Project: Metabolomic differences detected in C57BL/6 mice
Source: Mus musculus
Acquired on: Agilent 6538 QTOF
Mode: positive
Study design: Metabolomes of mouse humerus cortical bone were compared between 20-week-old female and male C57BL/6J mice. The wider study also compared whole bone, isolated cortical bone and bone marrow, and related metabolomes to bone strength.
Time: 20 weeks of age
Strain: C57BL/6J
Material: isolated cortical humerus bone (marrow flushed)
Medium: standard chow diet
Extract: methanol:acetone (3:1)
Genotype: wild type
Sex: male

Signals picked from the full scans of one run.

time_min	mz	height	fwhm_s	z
4.50	295.930	1.8e3	12	-
4.50	547.808	1.8e3	7	-
4.50	489.852	1.7e3	11	-
4.50	911.786	1.6e3	20	-
4.50	625.828	1.6e3	7	-
4.50	990.797	1.3e3	8	-
4.52	269.917	5.2e3	16	-
4.52	353.877	3.8e3	15	-
4.52	232.891	3.0e3	11	-
4.52	109.081	2.7e3	45	-
4.52	531.833	2.6e3	12	-
4.52	343.848	2.3e3	14	-
4.52	541.866	2.3e3	11	-
4.52	462.855	2.1e3	8	-
4.52	676.393	1.9e3	11	2
4.52	667.810	1.7e3	8	-
4.52	214.141	1.3e3	15	-
4.54	258.896	9.3e3	11	-
4.54	242.922	8.6e3	11	-
4.54	684.376	6.4e3	14	-
4.54	135.102	3.3e3	53	-
4.54	260.892	2.3e3	7	-
4.54	685.887	1.8e3	7	-
4.57	226.948	2.7e3	11	-
4.57	557.833	2.3e3	10	-
4.57	198.125	1.9e3	20	-
4.57	391.043	1.8e3	14	-
4.57	761.801	1.3e3	8	-
4.59	328.009	7.1e3	11	-
4.59	354.977	5.3e3	12	-
4.59	407.014	3.8e3	19	-
4.59	473.200	2.6e3	5	-
4.59	312.033	2.4e3	10	-
4.59	465.215	1.8e3	10	-
4.61	343.983	6.6e3	10	-
4.61	144.079	3.8e3	8	-
4.61	281.005	3.6e3	10	-
4.61	422.989	3.6e3	11	-
4.61	359.955	3.2e3	7	-
4.61	323.033	3.2e3	7	-
4.61	685.386	2.7e3	14	-
4.61	275.973	2.4e3	10	-
4.61	370.951	1.9e3	10	-
4.61	642.926	1.3e3	7	-
4.63	392.688	8.6e3	11	1
4.63	146.056	6.7e3	5	-
4.63	200.064	6.2e3	12	-
4.63	218.170	5.0e3	5	-
4.63	265.031	4.0e3	10	-
4.63	249.058	3.2e3	12	-
4.63	158.114	3.1e3	14	-
4.63	159.086	2.8e3	10	-
4.63	768.477	2.6e3	8	-
4.63	272.178	2.6e3	14	-
4.63	525.229	2.6e3	7	-
4.63	829.373	2.5e3	10	-
4.63	178.140	1.8e3	12	-
4.63	768.959	1.5e3	10	-
4.63	845.344	1.4e3	5	-
4.66	154.056	8.6e3	11	-
4.66	193.120	6.7e3	8	-
4.66	338.247	5.8e3	10	-
4.66	232.149	5.6e3	10	-
4.66	149.055	4.4e3	5	-
4.66	345.061	3.3e3	10	-
4.66	244.148	3.0e3	8	-
4.66	243.991	2.9e3	8	-
4.66	189.072	2.8e3	16	-
4.66	305.154	2.5e3	35	-
4.66	599.259	1.9e3	12	-
4.66	314.187	1.9e3	12	-
4.66	230.155	1.7e3	7	-
4.68	261.083	4.6e3	16	-
4.68	461.255	4.4e3	5	-
4.68	115.048	2.7e3	8	-
4.68	408.193	2.2e3	10	-
4.68	382.276	1.6e3	5	-
4.70	376.221	9.8e3	7	-
4.70	208.112	5.8e3	8	-
4.70	690.376	5.8e3	12	1
4.70	690.888	4.1e3	8	2
4.70	682.394	2.8e3	12	2
4.70	239.099	2.8e3	25	-
4.70	706.894	2.6e3	14	-
4.70	259.988	2.6e3	5	-
4.70	283.066	2.6e3	15	-
4.70	195.992	1.3e3	7	-
4.72	178.020	5.8e3	14	-
4.72	721.897	1.4e3	11	-
4.75	299.037	4.7e3	14	-
4.75	315.014	4.5e3	12	-
4.75	233.146	2.3e3	5	-
4.77	706.395	3.4e3	14	-
4.77	748.516	2.0e3	7	-
4.77	227.966	1.4e3	8	-
4.77	226.948	1.3e3	5	-
4.79	471.122	9.3e3	5	-
4.79	714.376	8.1e3	14	2
4.79	264.839	7.2e3	10	-
4.79	169.168	6.7e3	30	-
4.79	525.054	6.6e3	5	-
4.79	493.105	6.4e3	5	-
4.79	242.922	6.2e3	8	-
4.79	165.962	6.0e3	8	-
4.79	124.920	5.9e3	8	-
4.79	410.840	4.2e3	8	-
4.79	144.133	4.1e3	8	-
4.79	792.543	3.8e3	12	-
4.79	449.138	3.8e3	5	-
4.79	149.991	2.8e3	7	-
4.79	468.800	2.7e3	7	-
4.79	462.855	2.7e3	7	-
4.79	301.937	2.4e3	5	-
4.79	250.862	2.1e3	8	-
4.79	562.789	2.0e3	7	-
4.79	536.785	1.9e3	5	-
4.79	489.852	1.7e3	7	-
4.79	788.505	1.5e3	5	-
4.79	116.887	1.5e3	23	-
4.79	856.656	1.4e3	5	-
4.79	750.773	1.4e3	5	-
4.79	149.110	1.3e3	5	-
4.79	327.877	1.2e3	7	-
4.82	190.908	7.2e3	7	-
4.82	206.880	5.1e3	8	-
4.82	363.978	4.8e3	7	-
4.82	478.830	4.5e3	8	-
4.82	290.843	3.7e3	8	-
4.82	310.052	3.7e3	7	-
4.82	394.869	3.4e3	8	-
4.82	232.896	3.3e3	8	-
4.82	426.818	3.3e3	7	-
4.82	353.877	2.9e3	8	-
4.82	764.510	2.7e3	7	-
4.82	342.856	2.3e3	5	-
4.82	614.802	2.2e3	7	-
4.82	131.959	2.0e3	7	-
4.82	756.722	1.8e3	7	-
4.82	546.815	1.7e3	8	-
4.84	495.123	8.3e3	7	-
4.84	118.120	8.2e3	8	-
4.84	348.007	5.9e3	7	-
4.84	279.997	5.1e3	5	-
4.84	104.958	2.2e3	5	-
4.86	414.698	9.5e3	8	2
4.86	423.183	7.6e3	11	-
4.86	220.059	5.7e3	8	-
4.86	411.721	1.6e3	7	-
4.88	160.127	9.6e3	19	-
4.88	292.208	6.9e3	7	-
4.88	406.207	6.9e3	10	2
4.88	185.162	3.9e3	5	-
4.88	214.141	2.8e3	8	-
4.91	144.079	8.0e3	5	-
4.91	189.072	7.7e3	10	-
4.91	194.010	6.6e3	8	-
4.91	353.223	6.0e3	5	-
4.91	604.207	6.0e3	7	-
4.91	159.086	5.3e3	8	-
4.91	205.093	4.0e3	8	-
4.91	354.977	3.9e3	5	-
4.91	252.103	3.4e3	5	-
4.93	789.433	8.0e3	12	1
4.93	482.139	6.2e3	5	-
4.93	621.191	5.0e3	5	-
4.93	251.132	4.9e3	10	-
4.93	512.105	2.8e3	5	-
4.93	736.396	2.7e3	8	2
4.93	643.173	2.6e3	7	-
4.93	534.090	2.0e3	5	-
4.93	870.174	1.8e3	5	-
4.95	569.242	5.8e3	7	-
4.95	476.132	5.8e3	10	-
4.95	244.148	5.5e3	7	-
4.95	605.216	5.0e3	7	-
4.95	678.330	4.8e3	5	-
4.95	264.143	4.6e3	8	-
4.95	317.023	4.1e3	10	-
4.95	547.263	4.0e3	5	-
4.95	225.118	3.8e3	12	-
4.95	700.307	3.7e3	5	-
4.95	403.017	3.7e3	7	-
4.95	177.042	3.5e3	10	-
4.95	381.033	3.5e3	7	-
4.95	248.142	3.4e3	12	-
4.95	117.056	3.3e3	10	-
4.95	716.283	3.2e3	5	-
4.95	728.406	3.1e3	10	-
4.95	470.073	2.8e3	8	-
4.95	841.295	2.6e3	5	-
4.95	710.227	2.4e3	7	-
4.95	541.202	2.2e3	5	-
4.95	461.158	1.6e3	5	-
4.97	113.105	7.4e3	20	-
4.97	410.135	4.5e3	8	-
4.97	339.009	4.0e3	11	-
4.97	632.231	3.6e3	5	-
4.97	448.092	3.3e3	7	-
4.97	736.387	2.9e3	8	-
4.97	525.277	2.7e3	7	-
